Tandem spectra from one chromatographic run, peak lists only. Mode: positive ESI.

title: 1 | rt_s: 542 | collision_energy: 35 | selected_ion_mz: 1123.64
| Ion m/z | abundance |
| --- | --- |
| 864.51 | 217 |
| 994.59 | 742 |
| 995.66 | 424 |
| 1037.66 | 451 |
| 1038.65 | 293 |
| 1065.63 | 10000 |
| 1066.58 | 6318 |
| 1067.70 | 2002 |
| 1095.53 | 294 |
| 1096.61 | 241 |
| 1105.68 | 2527 |
| 1106.60 | 1519 |
| 1107.69 | 492 |

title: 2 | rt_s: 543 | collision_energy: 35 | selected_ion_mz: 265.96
| Ion m/z | abundance |
| --- | --- |
| 249.07 | 10000 |

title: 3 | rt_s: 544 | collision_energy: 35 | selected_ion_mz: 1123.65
| Ion m/z | abundance |
| --- | --- |
| 864.44 | 230 |
| 994.55 | 843 |
| 995.59 | 373 |
| 1037.55 | 341 |
| 1065.61 | 10000 |
| 1066.65 | 5864 |
| 1067.65 | 1545 |
| 1095.58 | 285 |
| 1105.60 | 2050 |
| 1106.70 | 1664 |
| 1107.73 | 608 |

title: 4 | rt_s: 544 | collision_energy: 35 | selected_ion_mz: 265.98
| Ion m/z | abundance |
| --- | --- |
| 249.08 | 10000 |

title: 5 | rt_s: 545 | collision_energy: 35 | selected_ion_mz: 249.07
| Ion m/z | abundance |
| --- | --- |
| 100.99 | 659 |
| 114.97 | 3047 |
| 117.11 | 1193 |
| 173.03 | 10000 |
| 174.21 | 507 |
| 175.12 | 857 |
| 231.24 | 504 |

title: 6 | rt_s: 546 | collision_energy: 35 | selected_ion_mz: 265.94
| Ion m/z | abundance |
| --- | --- |
| 249.06 | 10000 |

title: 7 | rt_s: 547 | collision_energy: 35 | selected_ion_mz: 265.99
| Ion m/z | abundance |
| --- | --- |
| 249.04 | 10000 |

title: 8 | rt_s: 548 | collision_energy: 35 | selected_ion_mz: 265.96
| Ion m/z | abundance |
| --- | --- |
| 249.13 | 10000 |

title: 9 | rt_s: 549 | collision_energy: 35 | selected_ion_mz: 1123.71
| Ion m/z | abundance |
| --- | --- |
| 863.50 | 230 |
| 994.59 | 674 |
| 995.63 | 454 |
| 1037.60 | 302 |
| 1038.61 | 320 |
| 1065.66 | 10000 |
| 1066.62 | 6113 |
| 1067.65 | 1932 |
| 1095.60 | 349 |
| 1096.70 | 255 |
| 1105.67 | 2471 |
| 1106.62 | 1331 |
| 1107.76 | 474 |

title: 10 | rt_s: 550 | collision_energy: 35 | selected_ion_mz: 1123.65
| Ion m/z | abundance |
| --- | --- |
| 863.34 | 252 |
| 994.52 | 588 |
| 995.57 | 493 |
| 1037.54 | 288 |
| 1038.75 | 336 |
| 1065.59 | 10000 |
| 1066.61 | 5806 |
| 1067.71 | 1597 |
| 1095.61 | 363 |
| 1096.67 | 275 |
| 1105.69 | 2115 |
| 1106.67 | 1670 |
| 1107.66 | 542 |

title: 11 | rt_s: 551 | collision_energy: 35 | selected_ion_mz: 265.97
| Ion m/z | abundance |
| --- | --- |
| 249.14 | 10000 |

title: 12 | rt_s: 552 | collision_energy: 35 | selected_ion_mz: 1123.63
| Ion m/z | abundance |
| --- | --- |
| 863.36 | 224 |
| 994.51 | 796 |
| 995.65 | 432 |
| 1037.55 | 388 |
| 1038.60 | 230 |
| 1061.73 | 200 |
| 1065.64 | 10000 |
| 1066.62 | 5605 |
| 1067.60 | 2013 |
| 1095.62 | 352 |
| 1105.64 | 2269 |
| 1106.64 | 1232 |
| 1107.71 | 472 |

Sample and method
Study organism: Lotus japonicus
MS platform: LTQ-FT (Thermo Fisher Scientific)
Run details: organism: Lotus japonicus; ecotype: MG-20; tissue: stem
Title: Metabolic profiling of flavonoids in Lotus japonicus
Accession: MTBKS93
